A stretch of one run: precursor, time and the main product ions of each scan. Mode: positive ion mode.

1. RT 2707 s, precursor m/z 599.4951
91.0531|25%, 93.0687|18%, 95.0843|44%, 97.0999|10%, 105.0685|21%
107.0842|11%, 109.0997|27%, 117.0683|11%, 119.0839|31%, 121.0996|12%
123.1153|12%, 131.0837|12%, 133.0993|22%, 135.1149|5%, 137.1304|5%
145.0989|6%, 147.1145|11%, 157.0987|5%, 161.1303|6%, 171.1146|6%
203.1762|23%, 239.2333|9%, 269.2231|5%, 313.2692|100%, 367.2800|10%
599.4933|39%

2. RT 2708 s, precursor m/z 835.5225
183.9488|7%, 318.0509|9%, 375.3443|20%, 465.4422|23%, 479.1917|37%
555.4028|23%, 574.3720|8%, 575.2659|11%, 636.5332|7%, 748.6504|36%
749.2925|7%, 751.5870|8%, 775.4050|6%, 777.3064|13%, 779.5436|7%
791.8890|8%, 797.4078|5%, 817.5625|100%, 818.3759|19%, 818.9796|4%

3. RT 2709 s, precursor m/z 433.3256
98.9830|100%, 149.0212|17%, 208.9502|26%, 210.9471|33%, 320.9145|6%
322.9120|5%

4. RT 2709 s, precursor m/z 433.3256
149.0815|6%, 209.0154|6%, 210.9480|13%, 275.1339|18%, 289.1407|21%
318.9582|9%, 320.8961|100%, 322.8972|67%, 377.2500|5%, 415.5005|5%

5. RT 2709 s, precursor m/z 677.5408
184.0707|100%, 185.0742|28%, 186.0749|12%

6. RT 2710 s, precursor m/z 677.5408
184.0992|100%, 185.1261|33%, 505.5195|7%, 587.4559|4%, 629.4185|4%
639.2947|5%, 659.6450|31%, 660.5744|8%

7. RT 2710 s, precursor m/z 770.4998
184.0707|26%, 219.1712|8%, 334.1717|100%, 552.3353|70%, 770.4998|70%

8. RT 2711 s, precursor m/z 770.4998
334.1271|14%, 552.3759|100%

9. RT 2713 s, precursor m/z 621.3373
161.0939|1%, 173.0339|1%, 205.0618|1%, 215.1397|2%, 223.0486|2%
225.0642|13%, 229.0956|8%, 239.0797|10%, 271.2017|3%, 279.1104|2%
281.1259|3%, 285.1571|2%, 295.1411|2%, 335.1717|2%, 337.1878|7%
351.2036|1%, 415.1742|23%, 433.1482|4%, 453.1166|2%, 509.1776|4%
565.2822|1%, 621.3409|100%

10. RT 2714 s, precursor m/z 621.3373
205.0198|6%, 215.1555|4%, 229.1554|5%, 239.0350|18%, 241.1496|7%
271.2877|6%, 279.1631|9%, 281.1618|6%, 335.2262|18%, 337.2946|23%
377.1624|6%, 415.1422|74%, 433.1794|40%, 453.3106|7%, 479.1569|13%
509.2324|39%, 565.2744|100%, 603.5175|7%

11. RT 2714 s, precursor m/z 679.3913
184.0705|100%, 185.0739|30%, 186.0748|33%, 187.0794|6%, 479.0761|8%
537.1258|63%, 621.3356|42%

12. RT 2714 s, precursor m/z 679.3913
149.0045|4%, 183.9972|25%, 185.0358|37%, 186.0074|8%, 187.0376|7%
309.3088|18%, 323.2731|7%, 369.8880|5%, 377.0926|6%, 422.6699|6%
425.2951|4%, 428.3336|4%, 441.4325|9%, 505.3859|9%, 509.2761|5%
519.3564|9%, 537.2733|100%, 538.3074|15%, 570.0449|7%, 602.6259|4%
617.6150|5%, 619.6156|10%, 621.2891|52%, 632.5487|6%, 647.1398|6%
661.7889|18%, 662.6889|30%, 663.3815|7%, 670.9955|5%

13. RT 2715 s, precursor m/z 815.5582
184.0218|43%, 293.1056|11%, 477.3832|21%, 507.3966|51%, 544.3682|10%
547.2337|5%, 550.3042|15%, 553.3923|26%, 559.2479|23%, 568.6963|28%
597.3855|100%, 609.5697|31%, 644.5138|15%, 658.6968|12%, 715.4652|22%
729.4780|35%, 739.0789|39%, 756.2534|10%, 759.6462|38%, 788.5913|16%
790.5651|17%, 797.6117|42%, 798.5657|12%

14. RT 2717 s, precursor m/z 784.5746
184.0611|60%, 459.3988|7%, 460.1771|4%, 544.4474|4%, 599.5438|44%
643.6688|9%, 686.3523|4%, 725.6526|13%, 766.6161|100%, 767.5529|13%

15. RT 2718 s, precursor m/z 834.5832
282.9159|6%, 377.1970|21%, 486.5525|7%, 503.3693|14%, 510.4116|17%
542.3604|7%, 577.4374|15%, 578.4359|21%, 623.4103|17%, 633.4631|29%
635.3167|7%, 649.7360|20%, 672.7817|16%, 718.6479|22%, 747.6799|51%
775.6733|45%, 799.7417|8%, 816.6487|100%, 817.5713|5%, 820.5002|17%
825.3945|28%

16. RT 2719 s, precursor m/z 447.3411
83.1015|5%, 99.1074|9%, 141.1416|63%, 167.0871|4%, 289.1711|53%
307.1462|100%

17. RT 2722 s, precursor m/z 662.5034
184.0753|100%, 290.9063|6%, 323.3455|7%, 396.3799|8%, 475.4966|7%
521.5394|9%, 538.4512|7%, 635.0991|6%, 644.5056|34%, 645.4884|11%

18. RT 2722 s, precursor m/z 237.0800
116.9666|100%, 134.9768|10%, 195.0334|68%

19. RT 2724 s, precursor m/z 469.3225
170.9669|4%, 329.2317|100%, 330.1455|12%, 413.1393|6%, 427.3670|5%
451.3768|27%, 452.3793|17%

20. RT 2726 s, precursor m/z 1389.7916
559.3634|12%, 697.6855|22%, 881.5825|40%, 898.1669|13%, 910.6346|31%
942.6055|52%, 1035.0455|23%, 1146.6202|42%, 1259.8518|71%, 1345.9055|100%
1371.1475|95%, 1381.0107|44%

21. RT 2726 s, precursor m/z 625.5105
91.0531|51%, 93.0687|47%, 95.0844|100%, 97.0636|7%, 97.1000|25%
105.0685|38%, 107.0841|35%, 109.0997|59%, 111.1155|10%, 117.0684|26%
119.0840|49%, 121.0996|47%, 123.1153|24%, 129.0681|8%, 131.0839|39%
133.0993|41%, 135.1150|35%, 137.1306|8%, 143.0835|10%, 145.0991|23%
147.1147|18%, 149.1302|17%, 157.0984|8%, 159.1146|12%, 161.1304|14%
163.1465|8%, 171.1147|12%, 175.1454|8%, 201.1602|10%, 203.1766|16%
247.2379|8%, 265.2490|13%, 269.2214|8%, 339.2845|74%, 393.2961|8%
625.5094|54%

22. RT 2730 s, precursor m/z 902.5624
287.0326|100%, 304.9988|7%, 390.2581|10%, 461.3618|8%, 485.1112|5%
501.2207|6%, 587.1710|4%, 625.3794|4%, 639.5886|14%, 640.5610|8%
642.5045|6%, 647.5043|6%, 656.7970|7%, 659.5573|5%, 695.4193|5%
717.6205|10%, 741.5367|4%, 799.6011|7%, 804.5470|5%, 813.8375|6%
817.6283|11%, 818.6740|6%, 829.8446|5%, 842.6913|6%, 843.8158|10%
846.4922|11%, 847.5789|5%, 848.2777|12%, 884.7438|41%, 885.7946|24%
893.3619|13%

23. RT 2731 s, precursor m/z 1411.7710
388.1162|3%, 550.1658|6%, 884.5952|11%, 885.5966|1%, 892.2806|1%
1046.6445|9%, 1047.6459|1%, 1249.7251|1%, 1265.7150|1%, 1411.7723|100%

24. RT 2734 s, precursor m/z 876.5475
299.0393|7%, 300.0629|5%, 300.9728|17%, 377.3931|5%, 385.1485|13%
467.5042|18%, 480.4425|17%, 518.7667|12%, 544.2825|8%, 603.6442|13%
659.4844|18%, 674.6748|10%, 689.6111|16%, 691.7701|10%, 714.4684|14%
723.9377|6%, 789.6857|6%, 791.9688|22%, 800.5341|23%, 802.7117|17%
804.4736|6%, 817.6281|100%, 826.6307|17%, 829.5155|12%, 858.6575|44%
859.7330|40%, 860.7573|5%

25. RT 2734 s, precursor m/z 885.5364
184.0705|100%, 185.0742|10%, 283.0135|9%, 287.2329|5%, 339.2845|10%
369.2748|11%, 625.5100|32%

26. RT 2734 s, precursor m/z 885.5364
184.0714|7%, 369.3664|6%, 625.5214|100%, 731.7246|8%, 867.5988|12%

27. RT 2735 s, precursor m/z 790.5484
184.0643|27%, 185.1033|5%, 311.2748|5%, 314.2575|4%, 315.1592|4%
368.2126|5%, 422.3157|4%, 423.3808|6%, 453.3116|6%, 504.6054|5%
524.5709|6%, 576.5627|5%, 591.3940|13%, 602.6439|6%, 604.6879|7%
605.6577|100%, 606.5879|7%, 607.5050|6%, 649.6687|24%, 659.7042|5%
662.1277|6%, 689.9395|6%, 693.0055|6%, 722.3712|6%, 731.5792|14%
746.4387|11%, 747.4941|11%, 760.0442|6%, 772.6222|61%, 773.6656|11%

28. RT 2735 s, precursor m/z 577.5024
91.0532|5%, 93.0687|16%, 94.0721|6%, 95.0844|100%, 96.0877|30%
97.1000|22%, 98.1031|6%, 105.0685|4%, 107.0842|15%, 108.0876|5%
109.0998|56%, 110.1032|21%, 111.1154|9%, 119.0841|5%, 121.0996|27%
122.1028|9%, 123.1153|36%, 124.1186|14%, 133.0993|10%, 135.1150|20%
136.1183|10%, 137.1306|19%, 138.1338|8%, 147.1144|7%, 149.1304|12%
150.1339|5%, 151.1462|7%, 161.1304|7%, 162.1339|5%, 163.1460|5%
175.1458|6%, 239.2339|7%, 240.2370|8%, 263.2335|9%, 264.2367|14%
577.5029|73%

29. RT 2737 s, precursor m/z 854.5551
184.0591|100%, 219.1098|10%, 329.3207|8%, 335.1741|8%, 378.2625|11%
480.2661|8%, 499.1399|9%, 503.1887|9%, 533.1661|13%, 566.5958|8%
570.4451|12%, 590.4272|13%, 634.5387|12%, 647.6365|16%, 662.5620|10%
664.5076|11%, 669.7397|8%, 672.0121|9%, 674.5271|31%, 700.5035|10%
705.4619|7%, 723.6609|8%, 726.4115|9%, 744.5848|8%, 747.8362|10%
756.7750|10%, 762.6866|15%, 777.5204|10%, 783.6611|8%, 793.4542|9%
795.5221|34%, 796.4663|31%, 798.6324|10%, 818.8650|13%, 836.7106|71%
837.6294|91%

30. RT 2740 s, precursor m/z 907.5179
265.0048|4%, 283.0150|100%, 339.2847|7%, 625.5101|10%, 647.4918|15%

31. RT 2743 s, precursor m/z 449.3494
85.1026|23%, 86.0985|22%, 99.1076|23%, 141.0599|100%, 142.1201|80%
143.1067|15%, 149.0410|10%, 150.0382|8%, 167.9642|4%, 239.0976|4%
289.3052|31%, 290.1618|60%, 291.1901|92%, 305.2308|5%, 307.1887|36%
308.1666|75%, 309.1943|98%, 375.2992|7%, 389.3750|13%, 393.0414|9%
407.7318|5%, 420.3466|5%, 431.3099|41%, 432.4377|18%, 433.1833|7%

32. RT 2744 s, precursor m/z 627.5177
91.0530|40%, 93.0687|40%, 94.0717|11%, 95.0843|76%, 96.0874|25%
97.0998|29%, 105.0684|30%, 106.0716|15%, 107.0843|22%, 108.0874|12%
109.0997|49%, 110.1031|18%, 117.0684|19%, 118.0712|10%, 119.0838|39%
120.0870|18%, 121.0995|37%, 122.1026|20%, 123.1153|19%, 131.0838|25%
133.0991|33%, 134.1025|15%, 135.1147|24%, 136.1183|14%, 145.0994|14%
147.1140|12%, 149.1298|14%, 150.1342|10%, 203.1766|17%, 204.1788|14%
266.2526|10%, 339.2841|35%, 340.2876|73%, 341.2911|48%, 450.9694|12%
627.5161|100%

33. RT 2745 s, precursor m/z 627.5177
203.1563|4%, 269.3062|6%, 271.1705|5%, 339.2396|48%, 340.2693|100%
341.2824|52%, 345.2466|6%

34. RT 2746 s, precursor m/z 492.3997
90.9768|32%, 110.1277|26%, 124.9983|77%, 142.9448|32%, 149.0216|66%
184.0712|91%, 236.2344|94%, 264.2660|45%, 270.2398|84%, 474.4605|100%

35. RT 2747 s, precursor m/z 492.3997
184.1563|5%, 354.2379|5%, 432.2896|7%, 447.4137|100%, 456.1546|6%
464.4153|6%, 474.5394|27%, 475.2315|7%

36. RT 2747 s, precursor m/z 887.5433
184.0705|100%, 185.0745|11%, 626.5176|5%, 627.5139|18%, 739.5544|4%

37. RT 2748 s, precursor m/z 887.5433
184.1410|5%, 340.1409|5%, 625.6478|15%, 626.5714|18%, 627.5403|100%
702.6587|5%, 869.7642|18%

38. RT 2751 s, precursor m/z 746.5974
184.0258|100%, 547.3684|7%, 703.6265|6%, 727.9738|4%, 728.7683|11%
729.5961|4%

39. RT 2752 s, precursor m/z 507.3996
170.0927|5%, 196.9490|9%, 253.0586|9%, 269.2733|4%, 295.1708|4%
361.2387|5%, 377.3106|5%, 392.3257|6%, 406.2210|6%, 416.3487|6%
421.3312|5%, 433.3210|5%, 445.3740|9%, 447.3875|9%, 449.5166|10%
450.2108|6%, 451.2967|5%, 471.3775|10%, 472.4477|8%, 474.0519|4%
475.7923|6%, 477.8763|4%, 489.4155|100%, 490.3700|16%

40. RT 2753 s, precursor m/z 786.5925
184.0238|100%, 522.5190|11%, 726.3221|7%, 727.5920|12%, 768.7054|43%

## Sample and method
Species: Homo sapiens
Mass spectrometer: LTQ Orbitrap Velos
Treatment: pandemic H1N1 influenza virus (Cal04)
Material: cultured lung cells, lipid extract
Method: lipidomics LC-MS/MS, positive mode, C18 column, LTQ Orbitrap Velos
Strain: Calu-3
Extract: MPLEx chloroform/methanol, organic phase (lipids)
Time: 24 h
Dataset: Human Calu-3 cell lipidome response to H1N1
